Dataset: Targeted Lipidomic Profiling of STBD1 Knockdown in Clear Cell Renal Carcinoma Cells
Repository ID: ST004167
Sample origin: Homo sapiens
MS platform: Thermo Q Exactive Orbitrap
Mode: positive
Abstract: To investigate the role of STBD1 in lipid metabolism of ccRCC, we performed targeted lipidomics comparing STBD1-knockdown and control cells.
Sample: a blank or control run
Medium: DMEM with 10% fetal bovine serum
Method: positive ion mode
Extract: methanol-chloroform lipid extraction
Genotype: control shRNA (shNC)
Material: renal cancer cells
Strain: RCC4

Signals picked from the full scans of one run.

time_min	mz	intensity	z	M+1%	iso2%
8.70	253.1793	2.9e4	-	-	-
8.70	328.2564	2.8e4	-	-	-
8.70	459.2488	2.8e4	-	-	-
8.70	279.1589	2.6e4	-	-	-
8.72	717.5905	2.6e5	1	39	-
8.72	822.5394	2.2e5	1	37	20
8.72	659.2667	2.1e5	-	-	-
8.72	341.3050	2.1e5	1	21	-
8.72	339.2895	1.6e5	1	22	-
8.72	864.5259	1.2e5	-	-	-
8.72	739.5720	1.2e5	1	41	-
8.72	760.4872	1.2e5	-	-	-
8.72	865.5293	1.1e5	1	52	-
8.72	288.9218	1.1e5	-	-	-
8.72	617.5514	7.8e4	-	-	-
8.72	708.2639	6.5e4	-	-	-
8.72	656.6194	6.2e4	-	-	-
8.72	891.5458	6.1e4	-	-	-
8.72	428.3848	5.8e4	-	-	-
8.72	942.5436	4.9e4	-	-	-
8.72	621.3114	4.6e4	-	-	-
8.72	777.5660	3.9e4	-	-	-
8.72	846.6006	3.4e4	-	-	-
8.72	821.5881	3.2e4	-	-	-
8.72	440.2161	2.9e4	-	-	-
8.72	343.2478	2.3e4	-	-	-
8.72	311.2576	2.1e4	-	-	-
8.75	512.5041	1.7e5	-	-	-
8.75	738.5048	1.6e5	-	-	-
8.75	534.4862	1.4e5	-	-	-
8.75	278.8929	2.6e4	-	-	-
8.78	712.5250	1.6e5	-	-	-
8.78	377.3260	3.2e4	-	-	-
8.78	797.5894	3.2e4	-	-	-
8.78	275.2772	2.6e4	-	-	-
8.86	1149.3849	3.4e5	-	-	-
8.86	1528.7008	3.1e5	-	-	-
8.86	1527.1959	2.5e5	-	-	-
8.86	811.6654	1.7e5	-	-	-
8.88	1167.8884	2.4e5	-	-	-
8.88	793.5589	2.3e5	-	-	-
8.88	1537.1855	2.3e5	-	-	-
8.88	860.6182	1.9e5	-	-	-
8.88	812.6698	1.4e5	-	-	-
8.91	753.7237	3.9e5	-	-	-
8.91	1151.3962	3.2e5	-	-	-
8.91	1305.1286	2.7e5	-	-	-
8.91	1560.1748	1.5e5	-	-	-
8.96	1477.1779	3.8e5	1	93	-
8.96	775.5388	2.6e5	-	-	-
8.96	835.5523	1.8e5	-	-	-
8.98	655.5672	2.5e5	-	-	-
8.98	860.5733	2.5e5	1	59	-
8.98	796.5783	1.8e5	-	-	-
8.98	796.5256	9.5e4	-	-	-
9.01	911.5683	2.8e5	1	57	-
9.01	738.5406	1.0e5	-	-	-
9.01	777.1027	9.8e4	-	-	-
9.01	290.2688	9.3e4	-	-	-
9.01	979.5583	7.8e4	-	-	-
9.01	556.4423	6.9e4	-	-	-
9.01	901.5406	6.0e4	-	-	-
9.01	229.1431	4.8e4	-	-	-
9.04	889.5792	1.3e5	-	-	-
9.04	736.5272	1.0e5	-	-	-
9.04	785.0807	7.2e4	-	-	-
9.04	727.5729	7.0e4	-	-	-
9.04	571.4614	2.9e4	-	-	-
9.06	788.5194	2.3e5	1	41	-
9.06	862.5524	1.5e5	1	34	-
9.06	822.6007	1.1e5	1	53	-
9.06	810.5034	1.0e5	-	-	-
9.06	810.5413	8.4e4	1	53	-
9.06	839.5657	6.2e4	-	-	-
9.06	614.4838	5.8e4	-	-	-
9.06	437.1935	5.6e4	-	-	-
9.06	790.8065	4.6e4	-	-	-
9.06	285.2059	3.6e4	-	-	-
9.06	878.4904	3.3e4	-	-	-
9.06	408.3685	3.0e4	-	-	-
9.06	384.3346	2.8e4	-	-	-
9.06	217.1949	2.4e4	-	-	-
9.09	579.5352	3.1e5	1	48	-
9.09	681.5824	8.8e4	-	-	-
9.09	794.5092	8.6e4	-	-	-
9.09	350.2665	5.2e4	-	-	-
9.09	841.5849	4.2e4	-	-	-
9.09	980.5675	4.0e4	-	-	-
9.12	720.5815	2.7e5	-	-	-
9.12	736.5697	2.6e5	1	54	-
9.12	215.1275	2.8e4	-	-	-
9.12	328.2563	2.8e4	-	-	-
9.12	432.2384	2.6e4	-	-	-
9.12	239.1639	2.4e4	-	-	-
9.14	742.5732	2.9e5	1	36	-
9.14	755.5311	2.6e5	1	50	16
9.14	764.5559	8.1e4	1	60	-
9.14	808.5446	6.0e4	1	45	-
9.14	823.5147	5.5e4	1	69	-
9.14	239.1486	4.1e4	-	-	-
9.14	1509.1410	3.8e4	-	-	-
9.14	731.7154	2.7e4	-	-	-
9.14	254.2475	2.0e4	-	-	-
9.17	570.5471	2.0e5	1	41	-
9.17	710.5607	2.0e5	-	-	-
9.17	719.6056	9.1e4	1	40	-
9.17	741.5894	6.0e4	-	-	-
9.17	283.1900	4.7e4	-	-	-
9.17	311.2214	4.1e4	-	-	-
9.17	459.2493	3.6e4	-	-	-
9.17	372.3474	2.9e4	-	-	-
9.17	791.2776	2.1e4	-	-	-
9.17	385.3494	1.8e4	-	-	-
9.20	909.5445	3.7e5	1	53	-
9.20	977.5321	9.5e4	1	56	-
9.20	767.6293	7.1e4	1	46	-
9.20	903.5307	4.4e4	-	-	-
9.20	275.2773	3.3e4	-	-	-
9.20	1045.5189	3.1e4	-	-	-
9.20	311.2578	2.8e4	-	-	-
9.20	283.2629	2.7e4	-	-	-
9.20	262.1799	2.5e4	-	-	-
9.20	789.6127	2.4e4	-	-	-
9.20	761.6292	2.2e4	-	-	-
9.23	768.4930	3.5e5	1	45	-
9.23	674.5123	3.4e5	1	45	-
9.23	704.5229	9.5e4	1	65	-
9.23	583.5088	8.7e4	-	-	-
9.23	597.6297	8.5e4	-	-	-
9.23	1521.0969	8.1e4	1	51	-
9.23	836.4798	8.1e4	-	-	-
9.23	696.4931	6.4e4	1	40	-
9.23	840.5785	5.7e4	-	-	-
9.23	413.2662	5.1e4	-	-	-
9.23	800.6074	4.6e4	-	-	-
9.23	293.2107	4.3e4	-	-	-
9.23	826.4510	4.0e4	-	-	-
9.23	428.3849	4.0e4	-	-	-
9.23	250.1778	3.8e4	-	-	-
9.23	474.2852	3.7e4	-	-	-
9.23	584.4739	3.5e4	-	-	-
9.23	502.2931	3.5e4	-	-	-
9.23	361.2734	3.2e4	-	-	-
9.23	439.3817	3.1e4	-	-	-
9.23	330.3365	2.9e4	-	-	-
9.23	342.3086	2.5e4	-	-	-
9.23	208.1330	2.1e4	-	-	-
9.25	798.5999	3.3e5	-	-	-
9.25	820.6218	2.5e5	1	55	18
9.25	453.2289	2.4e5	-	-	-
9.25	406.3292	2.0e5	1	28	-
9.25	538.5926	1.1e5	-	-	-
9.25	352.1081	1.1e5	-	-	-
9.25	476.3290	1.0e5	-	-	-
9.25	643.5667	7.7e4	-	-	-
9.25	842.6067	7.5e4	-	-	-
9.25	484.2824	6.3e4	-	-	-
9.25	502.3165	5.7e4	-	-	-
9.25	338.0924	5.2e4	-	-	-
9.25	721.5852	4.8e4	-	-	-
9.25	872.5580	4.8e4	-	-	-
9.25	300.1444	4.8e4	-	-	-
9.25	228.1957	4.5e4	-	-	-
9.25	924.5706	4.4e4	1	73	-
9.25	609.5252	4.3e4	-	-	-
9.25	364.2605	4.2e4	-	-	-
9.25	628.4996	3.3e4	-	-	-
9.25	460.2692	2.7e4	-	-	-
9.25	258.2790	2.7e4	-	-	-
9.25	615.4875	2.3e4	-	-	-
9.25	251.1640	2.3e4	-	-	-
9.25	562.4031	2.1e4	-	-	-
9.25	253.1795	2.0e4	-	-	-
9.25	233.1534	1.8e4	-	-	-
9.28	794.5086	2.7e5	1	43	-
9.28	912.6389	2.1e5	1	45	-
9.28	522.5978	1.4e5	1	31	-
9.28	860.6140	1.4e5	1	52	-
9.28	762.5444	5.4e4	-	-	-
9.28	930.4830	4.0e4	-	-	-
9.28	473.2650	3.1e4	-	-	-
9.28	213.1119	2.8e4	-	-	-
9.28	216.9226	2.6e4	-	-	-
9.31	730.5391	2.5e5	1	48	-
9.31	288.9219	8.4e4	-	-	-
9.31	862.4958	6.1e4	-	-	-
9.31	516.3323	3.5e4	-	-	-
9.31	255.2316	3.4e4	-	-	-
9.31	752.5194	3.4e4	-	-	-
9.31	249.1847	2.9e4	-	-	-
9.31	820.5231	2.8e4	-	-	-
9.31	788.4913	1.8e4	-	-	-
9.33	555.5452	1.5e5	-	-	-
9.33	533.5639	1.3e5	-	-	-
9.33	554.5524	9.8e4	-	-	-
9.33	468.4780	6.2e4	-	-	-
9.33	452.3947	5.2e4	-	-	-
9.33	658.5099	3.0e4	-	-	-
9.36	631.5664	3.8e5	1	47	13
9.36	776.5595	2.3e5	1	55	-
